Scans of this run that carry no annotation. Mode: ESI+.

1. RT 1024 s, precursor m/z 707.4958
157.104 5%
200.959 7%
217.002 5%
244.257 5%
320.259 6%
320.865 6%
321.857 6%
321.992 5%
322.263 6%
323.011 5%
324.261 5%
355.294 5%
362.939 6%
366.263 5%
376.304 5%
437.236 6%
546.320 5%
583.434 4%
629.395 5%
700.703 6%
705.483 5%
707.490 100%

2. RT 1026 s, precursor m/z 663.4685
159.116 5%
184.068 5%
254.871 5%
303.962 5%
321.128 7%
365.263 5%
374.298 4%
383.340 6%
407.254 5%
431.123 5%
525.349 5%
534.195 6%
567.118 6%
595.373 6%
616.157 8%
616.424 6%
617.101 7%
620.959 5%
623.879 5%
661.424 4%
661.551 7%
663.463 100%

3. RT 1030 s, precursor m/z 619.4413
124.086 5%
168.982 7%
180.077 5%
235.124 6%
301.123 6%
333.242 5%
337.133 5%
354.970 5%
365.327 6%
409.301 6%
410.485 7%
469.290 6%
487.525 6%
489.324 5%
556.451 4%
616.354 6%
616.413 5%
617.362 4%
617.418 3%
617.600 5%
619.440 100%

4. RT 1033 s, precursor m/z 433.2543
149.021 6%
158.958 6%
210.089 6%
226.947 5%
254.138 6%
270.237 7%
283.184 6%
304.720 6%
307.181 8%
337.268 12%
337.737 7%
338.273 7%
365.267 100%
366.268 35%
367.244 6%
387.243 7%
388.325 6%
396.339 8%
415.254 7%
431.202 6%
431.249 7%
431.308 9%

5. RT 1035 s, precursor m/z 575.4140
70.904 2%
173.086 2%
232.987 3%
235.179 2%
252.235 2%
260.957 2%
282.953 2%
294.225 2%
306.892 2%
412.998 2%
436.101 2%
466.669 2%
472.154 2%
479.291 3%
490.096 2%
490.343 2%
495.150 3%
529.330 2%
539.485 2%
560.370 2%
573.395 2%
575.412 100%

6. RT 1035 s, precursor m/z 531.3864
111.079 7%
120.989 8%
173.072 7%
201.049 7%
217.222 8%
251.111 7%
313.218 7%
328.327 7%
362.281 7%
365.263 9%
366.278 17%
374.307 8%
377.247 7%
393.219 7%
464.174 7%
464.264 7%
515.402 7%
517.351 7%
517.446 6%
531.386 100%

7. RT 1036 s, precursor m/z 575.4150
97.097 2%
184.887 1%
199.127 2%
221.162 1%
231.289 2%
251.915 1%
301.145 1%
306.885 1%
320.141 2%
321.186 2%
348.966 1%
381.943 1%
385.663 1%
409.221 1%
412.206 1%
429.080 2%
504.360 1%
517.451 1%
517.913 2%
538.117 1%
573.783 2%
575.414 100%

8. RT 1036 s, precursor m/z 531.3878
190.892 5%
190.944 5%
192.949 5%
210.115 4%
229.250 4%
298.161 5%
299.806 5%
365.279 5%
370.079 4%
403.292 4%
407.391 4%
466.213 4%
485.318 6%
489.008 5%
489.180 4%
493.981 5%
503.538 4%
514.395 6%
517.442 5%
528.332 4%
529.382 4%
531.386 100%

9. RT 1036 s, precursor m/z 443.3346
60.090 8%
60.950 7%
135.116 11%
148.976 16%
179.144 9%
185.009 8%
213.993 7%
232.088 7%
237.207 9%
245.042 8%
273.074 8%
276.234 7%
306.902 7%
312.299 7%
320.024 12%
322.164 7%
338.349 7%
352.841 7%
373.095 7%
406.119 7%
441.291 12%
443.332 100%

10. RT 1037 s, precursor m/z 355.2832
117.093 5%
120.036 6%
147.117 7%
156.147 5%
160.807 5%
172.123 6%
283.258 5%
300.689 7%
315.150 6%
317.211 5%
319.301 6%
321.104 5%
331.193 7%
332.026 5%
348.313 7%
353.267 33%
355.278 100%

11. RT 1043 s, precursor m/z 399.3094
178.931 6%
229.100 8%
233.157 5%
238.912 7%
250.002 6%
271.026 6%
283.259 10%
293.206 5%
294.943 6%
296.192 5%
299.282 6%
312.130 5%
326.940 5%
332.085 6%
357.148 8%
376.266 6%
379.309 4%
397.309 5%
397.336 9%
399.308 100%

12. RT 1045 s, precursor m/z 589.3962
155.082 7%
173.080 21%
184.895 9%
216.094 7%
295.062 7%
307.380 7%
311.251 10%
315.150 7%
317.210 9%
318.209 10%
347.166 7%
381.966 7%
410.437 9%
415.838 7%
486.309 7%
505.929 7%
522.834 7%
535.216 7%
556.349 7%
580.438 10%
587.421 7%
589.390 100%

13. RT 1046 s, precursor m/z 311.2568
226.252 8%
283.171 11%
293.130 8%
309.135 5%
309.204 16%
311.255 100%

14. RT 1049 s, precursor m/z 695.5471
353.265 26%
354.267 8%
365.267 100%
366.266 34%
367.275 6%
692.467 7%
693.573 6%

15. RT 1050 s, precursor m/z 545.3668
89.879 7%
118.068 8%
191.158 8%
195.175 7%
204.097 8%
219.036 9%
226.755 11%
251.240 9%
267.157 9%
290.082 8%
304.067 9%
315.154 8%
325.263 13%
337.211 10%
399.161 11%
511.320 7%
542.465 8%
542.892 8%
543.138 8%
543.395 10%
543.489 9%
545.364 100%

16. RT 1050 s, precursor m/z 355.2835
123.042 1%
129.840 1%
173.079 1%
179.040 1%
187.056 1%
190.054 1%
216.036 1%
226.948 1%
236.977 1%
248.904 1%
270.279 1%
284.915 1%
295.691 1%
302.967 1%
306.003 1%
326.166 1%
335.160 1%
347.062 1%
348.320 1%
350.196 1%
353.265 19%
355.282 100%

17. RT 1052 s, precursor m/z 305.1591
120.047 1%
124.015 2%
132.844 1%
141.106 2%
150.966 1%
191.949 1%
195.150 1%
204.134 1%
207.177 1%
208.885 1%
228.028 2%
232.143 1%
233.257 1%
238.177 2%
239.001 2%
241.028 2%
250.288 1%
283.114 1%
296.246 2%
300.920 1%
303.231 2%
305.157 100%

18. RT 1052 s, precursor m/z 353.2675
51.960 6%
83.026 6%
103.021 7%
120.082 9%
154.807 6%
183.019 7%
184.906 7%
185.217 6%
229.042 6%
249.002 10%
250.030 7%
267.176 8%
284.254 8%
293.154 7%
308.130 7%
335.280 6%
336.272 8%
338.301 6%
349.849 6%
351.193 14%
351.250 8%
353.266 100%

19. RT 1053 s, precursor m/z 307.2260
305.157 100%
307.224 73%

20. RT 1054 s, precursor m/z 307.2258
305.158 100%
307.224 34%

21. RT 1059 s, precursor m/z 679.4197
158.963 7%
158.986 7%
179.083 10%
246.784 6%
278.213 7%
292.869 8%
336.937 6%
353.264 6%
356.071 6%
362.958 7%
365.275 6%
404.905 6%
456.314 7%
458.161 6%
530.426 6%
559.914 9%
625.497 6%
640.660 6%
675.669 6%
677.441 13%
677.502 8%
679.418 100%

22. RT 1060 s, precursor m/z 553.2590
231.174 7%
255.110 7%
276.933 9%
286.958 6%
334.184 8%
339.301 9%
421.176 6%
433.391 7%
481.419 6%
489.303 8%
498.001 8%
518.864 7%
520.834 7%
533.303 6%
535.700 8%
537.508 6%
543.426 6%
550.624 10%
551.354 6%
551.393 6%
551.625 6%
553.256 100%

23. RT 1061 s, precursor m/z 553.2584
232.987 5%
264.946 5%
267.062 4%
287.197 9%
288.210 5%
289.082 5%
291.218 5%
299.189 4%
344.224 7%
352.919 5%
360.792 6%
384.248 4%
405.288 5%
407.246 5%
419.181 4%
497.162 5%
503.497 5%
518.796 6%
550.349 5%
551.341 4%
551.388 4%
553.255 100%

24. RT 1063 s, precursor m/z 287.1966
92.943 6%
112.004 6%
137.131 8%
142.171 7%
144.002 6%
151.151 6%
177.096 6%
190.213 8%
191.110 8%
201.117 7%
208.206 7%
226.210 9%
243.151 7%
243.221 10%
243.871 6%
244.236 16%
260.141 7%
261.240 6%
263.212 6%
279.938 8%
285.282 6%
287.196 100%

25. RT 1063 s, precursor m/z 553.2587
170.011 7%
171.066 5%
178.210 5%
197.976 5%
211.120 5%
254.144 5%
264.120 5%
284.911 5%
287.194 22%
288.206 7%
301.206 5%
328.236 5%
386.166 6%
405.172 5%
419.160 5%
421.037 6%
470.244 6%
550.271 5%
551.355 7%
551.393 16%
551.626 7%
553.255 100%

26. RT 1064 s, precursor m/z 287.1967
100.106 6%
112.124 7%
128.925 6%
143.106 6%
158.120 5%
160.984 5%
191.084 6%
199.112 6%
233.886 5%
243.231 10%
243.877 6%
244.234 15%
245.232 5%
248.973 7%
253.208 6%
262.247 7%
262.276 5%
262.886 5%
271.209 6%
285.109 5%
285.183 7%
287.195 100%

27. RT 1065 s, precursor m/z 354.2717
45.044 22%
109.093 24%
111.115 21%
120.988 18%
125.964 25%
185.095 17%
213.166 19%
247.239 49%
265.254 74%
267.306 25%
283.257 16%
287.192 100%
293.280 19%
307.187 19%
315.079 27%
333.285 22%
337.301 22%
339.287 72%
350.172 20%
354.272 67%

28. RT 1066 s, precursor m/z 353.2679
87.924 7%
91.942 7%
103.855 7%
129.127 6%
129.990 6%
154.095 6%
217.225 6%
247.249 6%
250.269 7%
253.256 6%
254.093 6%
285.890 6%
287.196 16%
288.203 11%
297.220 8%
311.125 6%
315.165 7%
329.330 6%
333.151 6%
351.192 13%
351.240 6%
353.264 100%

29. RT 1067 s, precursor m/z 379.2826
137.129 8%
140.964 7%
154.021 9%
188.996 6%
203.013 5%
237.103 9%
240.196 5%
242.934 8%
243.943 6%
259.714 6%
302.185 6%
357.213 8%
358.177 5%
362.234 7%
377.076 6%
377.177 9%
377.304 7%
379.280 100%

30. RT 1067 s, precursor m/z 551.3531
233.075 11%
280.901 7%
287.191 11%
293.181 9%
301.124 7%
308.294 10%
313.023 8%
370.067 7%
397.263 8%
415.408 9%
421.285 17%
455.315 6%
463.201 9%
477.282 9%
483.347 8%
498.667 8%
507.314 7%
530.507 8%
531.498 9%
549.366 7%
551.349 100%

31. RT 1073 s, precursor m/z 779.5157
107.002 9%
121.107 8%
133.104 8%
141.087 9%
271.760 9%
303.946 7%
354.263 10%
369.031 7%
463.969 7%
496.413 7%
498.899 7%
512.839 7%
523.463 8%
535.355 9%
669.053 7%
685.696 7%
711.498 7%
713.846 8%
716.950 9%
760.761 8%
777.233 7%
779.519 100%

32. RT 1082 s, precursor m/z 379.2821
95.087 8%
123.112 7%
128.071 7%
131.091 10%
157.106 7%
174.954 9%
175.961 8%
197.132 7%
199.137 8%
213.163 8%
243.946 9%
251.180 7%
252.185 11%
253.204 11%
283.243 9%
292.841 9%
295.226 9%
310.149 7%
311.188 7%
377.194 12%
377.320 36%
379.280 100%

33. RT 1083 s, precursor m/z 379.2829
105.065 8%
125.128 7%
155.085 6%
158.106 6%
171.119 7%
171.997 6%
200.979 8%
209.124 7%
225.158 10%
248.186 7%
251.184 7%
252.181 10%
253.192 11%
254.209 7%
271.239 8%
290.207 6%
333.868 10%
376.315 10%
377.193 7%
377.261 13%
377.323 40%
379.280 100%

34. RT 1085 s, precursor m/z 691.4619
115.088 10%
149.132 10%
158.963 9%
195.003 13%
215.063 9%
223.861 8%
226.945 17%
301.211 8%
302.982 9%
331.309 9%
334.246 8%
343.213 9%
359.308 9%
487.944 9%
488.978 9%
529.752 10%
575.487 8%
617.884 9%
652.218 9%
688.500 11%
689.549 10%
691.458 100%

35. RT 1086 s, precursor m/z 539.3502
135.005 7%
182.971 7%
233.984 6%
241.098 6%
253.114 6%
265.960 12%
282.281 6%
303.131 6%
306.264 7%
338.144 7%
411.289 6%
413.885 8%
430.041 7%
453.376 7%
454.793 7%
469.800 6%
505.254 7%
521.429 6%
527.532 6%
530.641 7%
536.332 7%
539.346 100%

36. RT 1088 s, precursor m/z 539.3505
200.956 6%
226.951 11%
265.963 5%
269.959 5%
284.293 5%
301.119 9%
302.919 6%
337.014 5%
337.140 5%
353.828 5%
401.940 5%
404.921 5%
405.119 7%
441.295 5%
442.305 5%
447.370 5%
493.402 5%
515.262 5%
522.331 12%
537.397 5%
537.459 5%
539.350 100%

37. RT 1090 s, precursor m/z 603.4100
158.963 6%
173.080 11%
201.050 5%
204.157 7%
249.109 6%
331.222 5%
338.129 5%
361.170 5%
363.235 5%
394.369 5%
399.301 5%
430.923 7%
438.432 5%
451.175 8%
455.315 7%
465.221 7%
485.485 5%
503.868 7%
516.369 6%
555.359 5%
600.346 5%
603.409 100%

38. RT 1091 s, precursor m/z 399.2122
69.010 5%
96.058 8%
108.038 8%
117.965 8%
126.963 5%
129.993 5%
156.132 6%
180.077 8%
189.089 6%
197.851 6%
226.966 6%
265.965 5%
283.265 6%
297.268 7%
309.870 6%
329.251 6%
352.972 7%
357.153 9%
359.293 5%
381.469 8%
397.330 10%
399.209 100%

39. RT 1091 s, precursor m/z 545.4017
129.988 9%
171.142 9%
173.077 8%
184.893 9%
191.117 10%
226.951 7%
243.943 11%
273.065 8%
292.885 11%
386.860 10%
416.732 8%
447.198 10%
461.250 12%
477.189 8%
479.186 9%
481.281 7%
487.302 9%
500.261 8%
543.329 8%
543.380 9%
545.402 100%

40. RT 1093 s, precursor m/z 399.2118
129.986 4%
147.997 3%
149.030 3%
156.136 3%
180.133 3%
191.899 3%
226.958 3%
265.962 4%
283.254 2%
310.988 2%
327.343 3%
332.226 2%
357.006 3%
378.767 3%
382.300 2%
394.115 3%
396.212 3%
396.371 3%
397.263 3%
397.327 5%
397.386 3%
399.210 100%

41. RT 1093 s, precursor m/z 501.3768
158.967 11%
176.040 5%
188.056 6%
214.101 7%
221.182 6%
226.952 21%
235.130 7%
247.869 6%
257.113 6%
294.938 6%
317.082 6%
323.311 6%
362.926 7%
366.892 6%
367.167 5%
427.432 5%
441.307 6%
465.388 5%
485.041 6%
485.169 8%
499.325 6%
501.374 100%

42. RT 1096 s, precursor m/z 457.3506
183.095 4%
214.768 5%
226.950 4%
254.875 5%
273.081 6%
289.249 4%
294.164 3%
295.788 5%
315.207 4%
337.277 4%
352.874 4%
371.168 5%
378.299 4%
388.847 4%
389.071 4%
393.213 6%
393.243 4%
415.279 5%
455.206 4%
455.281 12%
455.311 20%
457.348 100%

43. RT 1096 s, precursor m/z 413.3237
53.958 8%
171.997 7%
226.954 7%
254.182 7%
315.278 7%
335.142 7%
343.313 9%
345.011 11%
349.192 9%
355.181 7%
371.161 12%
390.182 7%
392.754 8%
393.346 7%
407.399 8%
413.322 100%

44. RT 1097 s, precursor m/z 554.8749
128.953 42%
197.971 43%
223.060 47%
226.949 100%
262.883 58%
281.242 42%
282.164 44%
296.319 48%
338.832 42%
348.740 59%
354.811 45%
373.872 47%
440.885 45%
480.913 57%
509.334 43%
535.309 58%
540.419 43%
541.372 64%
551.459 43%
553.272 55%
553.369 70%
554.871 65%

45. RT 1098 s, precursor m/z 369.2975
118.835 6%
247.860 6%
265.011 5%
293.216 7%
301.127 6%
305.155 6%
324.332 7%
329.191 6%
329.240 6%
349.282 6%
367.215 8%
367.275 9%
369.297 100%

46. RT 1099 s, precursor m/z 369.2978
149.040 4%
163.026 4%
186.093 5%
194.211 4%
204.254 4%
229.087 4%
251.969 3%
267.258 4%
268.186 4%
281.128 3%
290.106 4%
292.283 3%
299.073 3%
304.984 4%
311.926 4%
330.849 3%
333.257 4%
355.061 4%
361.314 4%
367.229 3%
367.278 17%
369.297 100%

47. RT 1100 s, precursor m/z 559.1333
129.997 4%
226.064 4%
298.842 4%
357.255 4%
357.341 5%
373.098 5%
377.165 4%
381.993 5%
460.810 4%
479.513 5%
488.005 5%
497.340 4%
518.420 4%
552.352 4%
555.873 6%
556.288 4%
556.357 4%
556.865 4%
557.397 5%
557.436 6%
557.480 4%
559.129 100%

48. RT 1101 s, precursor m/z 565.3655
189.147 5%
226.911 6%
227.232 5%
252.152 5%
261.124 8%
301.115 6%
308.225 6%
402.309 5%
409.990 6%
412.064 5%
435.294 8%
463.381 6%
484.389 6%
503.377 5%
546.362 7%
547.361 6%
547.544 7%
562.133 13%
562.854 11%
563.124 17%
563.273 8%
565.363 100%

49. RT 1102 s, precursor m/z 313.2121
71.970 2%
105.928 3%
112.095 2%
112.120 3%
142.994 3%
171.004 2%
176.090 2%
179.072 2%
233.222 2%
235.237 2%
241.137 2%
261.130 2%
263.231 2%
269.200 3%
270.246 2%
270.934 2%
278.136 3%
281.886 2%
311.146 2%
311.207 2%
311.260 3%
313.211 100%

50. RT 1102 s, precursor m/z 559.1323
65.004 8%
106.049 7%
135.007 9%
144.926 7%
185.919 7%
217.116 9%
287.015 8%
287.754 7%
295.099 7%
305.209 7%
337.240 8%
439.269 9%
471.323 8%
478.885 7%
502.278 7%
513.374 7%
544.446 8%
555.817 7%
556.343 7%
557.447 11%
557.488 8%
559.128 100%

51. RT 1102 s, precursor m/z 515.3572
156.991 6%
157.029 5%
179.066 5%
183.043 6%
217.101 8%
229.045 5%
255.096 6%
261.076 6%
261.220 5%
287.214 5%
314.066 5%
373.283 5%
403.267 5%
425.317 6%
448.818 5%
455.300 5%
456.317 7%
457.291 5%
495.459 6%
496.389 6%
513.391 7%
515.353 100%

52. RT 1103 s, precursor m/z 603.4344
139.117 7%
173.085 13%
184.179 7%
208.138 8%
233.175 7%
265.202 7%
313.212 73%
314.212 23%
337.135 23%
338.158 7%
388.203 6%
450.718 7%
473.248 6%
479.316 8%
545.436 8%
586.433 7%
600.418 6%
600.477 10%
601.374 9%
601.427 9%
601.487 13%
603.429 100%

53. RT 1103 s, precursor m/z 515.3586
217.106 8%
226.959 6%
244.064 8%
244.117 6%
251.110 8%
254.249 6%
267.140 7%
313.208 12%
341.243 6%
342.995 6%
367.232 7%
381.196 6%
387.200 8%
401.303 6%
407.696 7%
449.176 10%
453.770 6%
463.338 6%
512.342 7%
513.326 7%
513.372 7%
515.354 100%

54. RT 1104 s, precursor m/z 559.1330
148.115 45%
207.099 33%
208.135 34%
217.103 50%
218.088 33%
223.137 45%
228.982 37%
291.884 34%
293.130 37%
293.263 33%
313.215 39%
353.042 43%
434.286 35%
469.265 39%
544.497 37%
555.363 38%
555.870 59%
556.351 36%
557.320 47%
557.416 53%
557.458 60%
559.130 100%

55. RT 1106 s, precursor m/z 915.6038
134.995 2%
153.054 2%
158.960 4%
226.947 2%
302.213 2%
369.260 2%
370.262 2%
422.193 2%
456.283 2%
485.181 2%
526.302 2%
576.722 2%
588.985 2%
626.845 3%
767.482 2%
814.560 2%
870.257 2%
896.253 2%
897.576 2%
906.896 2%
913.219 3%
915.598 100%

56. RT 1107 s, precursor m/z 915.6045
127.149 2%
221.171 2%
226.950 2%
270.980 2%
300.872 2%
362.935 3%
364.008 2%
369.195 2%
381.227 2%
469.886 2%
535.161 2%
601.517 2%
731.517 2%
748.796 2%
757.776 2%
802.568 2%
808.505 2%
828.726 2%
838.979 2%
901.056 2%
906.106 2%
915.600 100%

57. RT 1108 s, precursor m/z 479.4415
87.021 10%
125.982 9%
138.068 8%
217.104 15%
221.176 24%
225.140 14%
250.177 9%
270.315 10%
277.917 8%
305.206 8%
323.175 10%
408.299 7%
421.349 15%
439.286 8%
441.297 8%
442.298 7%
461.423 36%
462.426 20%
463.428 11%
475.976 8%
477.444 8%
479.439 100%

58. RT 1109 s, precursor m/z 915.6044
173.100 2%
210.970 2%
226.951 2%
265.961 2%
301.210 3%
337.144 2%
396.196 1%
430.942 2%
437.177 2%
571.310 2%
760.474 2%
766.705 1%
844.441 1%
861.910 2%
874.548 2%
906.824 2%
911.109 2%
911.568 3%
911.720 2%
912.569 2%
913.610 2%
915.602 100%

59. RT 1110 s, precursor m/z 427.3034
226.948 9%
227.265 5%
290.937 4%
292.759 3%
301.212 3%
311.304 4%
332.259 4%
343.176 4%
357.142 5%
358.251 4%
366.184 4%
369.180 4%
377.309 5%
384.865 4%
385.819 4%
404.216 5%
424.360 4%
424.893 4%
425.148 4%
425.284 8%
425.373 4%
427.302 100%

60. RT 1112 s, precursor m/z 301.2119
67.040 4%
105.854 4%
128.951 4%
149.069 4%
184.892 4%
186.977 4%
200.940 5%
215.978 4%
228.844 5%
240.178 5%
240.230 4%
242.240 4%
252.153 5%
257.245 5%
258.120 5%
258.260 6%
283.179 5%
284.116 5%
299.107 6%
299.135 5%
299.217 5%
301.212 100%

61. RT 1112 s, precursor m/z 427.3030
92.974 6%
105.959 6%
165.104 6%
174.016 6%
180.147 6%
226.951 19%
233.121 5%
257.966 6%
275.035 6%
283.168 5%
329.255 6%
331.262 6%
358.242 6%
366.371 5%
369.211 5%
381.286 5%
385.147 7%
407.717 6%
408.296 5%
424.984 5%
425.318 8%
427.303 100%

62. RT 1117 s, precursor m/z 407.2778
129.988 5%
149.135 7%
151.090 6%
178.116 14%
208.836 5%
221.172 14%
236.158 9%
248.162 9%
248.195 5%
250.137 7%
250.179 28%
251.174 6%
264.193 7%
266.171 8%
294.158 6%
298.769 5%
301.211 5%
347.258 5%
351.156 6%
405.036 6%
405.169 7%
407.275 100%

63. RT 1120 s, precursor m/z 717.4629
117.072 7%
146.115 9%
157.124 8%
188.067 17%
238.122 22%
260.105 22%
261.104 7%
265.955 7%
301.207 13%
355.283 7%
437.177 10%
441.285 11%
442.297 8%
480.343 27%
481.348 22%
483.357 7%
686.468 7%
713.542 16%
713.629 9%
714.420 8%
715.638 12%
717.458 100%

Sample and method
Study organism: Microbial and fungal isolates from lichen
Instrument: maXis
Sample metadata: material: agar culture extract
Project: Lichen isolates
